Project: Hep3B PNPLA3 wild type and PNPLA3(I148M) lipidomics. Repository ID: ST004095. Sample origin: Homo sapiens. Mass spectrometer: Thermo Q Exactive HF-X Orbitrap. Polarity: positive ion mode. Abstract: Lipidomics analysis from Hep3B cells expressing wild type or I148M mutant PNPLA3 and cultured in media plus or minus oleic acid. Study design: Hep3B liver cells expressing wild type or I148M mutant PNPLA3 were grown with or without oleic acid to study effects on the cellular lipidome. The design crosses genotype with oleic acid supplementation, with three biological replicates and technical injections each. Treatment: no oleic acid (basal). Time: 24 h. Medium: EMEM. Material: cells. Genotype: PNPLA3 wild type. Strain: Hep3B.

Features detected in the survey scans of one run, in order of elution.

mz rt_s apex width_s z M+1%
287.2368 913 8.5e5 5 - -
798.6005 914 4.2e6 7 1 48
1312.0657 914 1.9e6 5 1 97
890.6637 914 1.0e6 20 1 68
718.5970 914 5.7e5 5 - -
837.6190 914 9.3e5 8 - -
311.2580 914 6.2e5 12 - -
824.6153 915 4.2e6 8 1 50
552.5714 915 2.3e6 6 1 38
826.6809 916 2.1e6 8 1 51
730.5746 916 1.5e6 9 1 43
463.4483 916 6.4e5 5 - -
808.6672 917 6.2e5 7 1 68
693.5437 918 2.4e6 6 1 44
688.5876 918 2.3e6 6 1 51
828.6478 918 1.9e6 29 - -
825.6865 918 1.6e6 21 - -
709.5181 918 9.0e5 6 1 57
988.7301 918 6.2e5 7 1 60
822.6001 920 1.7e6 9 1 53
1485.9516 920 8.0e5 7 1 97
723.6016 921 4.7e6 196 1 51
1028.9166 921 1.0e6 74 - -
829.6491 921 9.3e5 26 - -
1468.9270 921 7.1e5 7 1 77
795.6365 921 5.9e5 21 - -
744.6485 922 8.9e5 6 - -
749.6068 922 8.8e5 6 1 51
1151.8140 925 9.3e5 6 1 59
802.6323 926 6.2e6 31 1 50
1134.7878 926 4.0e6 6 1 55
946.7192 926 1.5e6 6 1 60
664.5879 926 8.8e5 9 - -
1156.7701 926 6.6e5 6 1 73
670.5466 926 5.8e5 6 - -
664.6354 927 1.4e6 6 - -
369.3515 927 8.1e5 17 1 35
796.6685 927 6.7e5 7 1 52
642.5795 928 5.1e6 6 1 43
1265.8463 928 4.7e6 6 1 76
602.5873 928 4.5e6 6 1 38
620.5977 928 4.3e6 6 1 39
1282.8730 928 1.1e6 6 1 64
1287.8277 928 1.0e6 7 1 71
870.6224 928 8.2e5 13 1 53
1325.8667 928 7.5e5 9 1 74
922.7706 928 7.6e5 13 1 58
634.6134 928 7.6e5 6 1 53
866.6631 929 1.3e6 38 1 65
892.6523 929 1.2e6 7 1 54
600.5713 929 8.7e5 5 1 44
578.5873 930 4.2e6 6 1 44
772.6201 930 1.2e6 28 - -
1006.8602 930 8.7e5 76 - -
605.5118 930 8.3e5 6 - -
622.6267 930 6.7e5 6 1 39
660.5059 930 5.9e5 6 - -
632.5367 930 5.3e5 7 - -
594.5821 931 5.6e6 6 1 42
576.5715 931 5.5e6 6 1 43
616.5641 931 5.1e6 6 1 41
643.5275 931 3.5e6 7 1 42
638.5722 931 2.3e6 6 1 51
933.2702 931 2.1e6 7 1 80
1027.9125 931 1.3e6 75 - -
638.6192 932 1.3e6 6 - -
647.4588 933 2.1e6 9 1 45
708.6092 933 1.0e6 176 - -
707.4913 934 7.9e5 73 - -
874.6305 936 1.0e6 9 1 55
1054.7068 936 6.8e5 7 1 65
972.7345 937 2.1e6 6 1 69
729.6909 937 6.3e5 11 - -
742.6826 937 5.9e5 13 - -
771.6377 937 5.6e5 7 - -
730.6902 937 5.4e5 10 - -
690.6507 938 6.6e6 6 1 53
686.6565 938 4.1e6 12 1 54
670.6326 938 2.9e6 12 1 29
684.5693 938 2.3e6 6 1 42
713.6662 938 2.1e6 12 - -
1314.2019 938 1.9e6 5 1 74
610.5917 938 8.1e5 6 1 44
652.6224 938 6.8e5 7 1 48
704.6652 938 5.6e5 7 - -
649.6605 939 2.1e6 10 1 54
822.6353 939 1.6e6 26 - -
832.6630 939 5.8e6 6 1 52
792.6713 939 4.2e6 6 1 66
608.5977 939 6.2e5 5 - -
669.6292 940 5.3e6 12 - -
594.5820 940 5.1e6 6 1 43
576.5715 940 4.9e6 6 1 47
616.5639 940 4.8e6 6 1 44
638.6202 940 1.5e6 6 1 49
714.6651 940 7.9e5 13 - -
848.6534 942 3.7e6 18 1 50
821.6504 942 1.3e6 17 - -
691.6114 942 8.5e5 13 - -
798.5992 942 6.9e5 6 - -
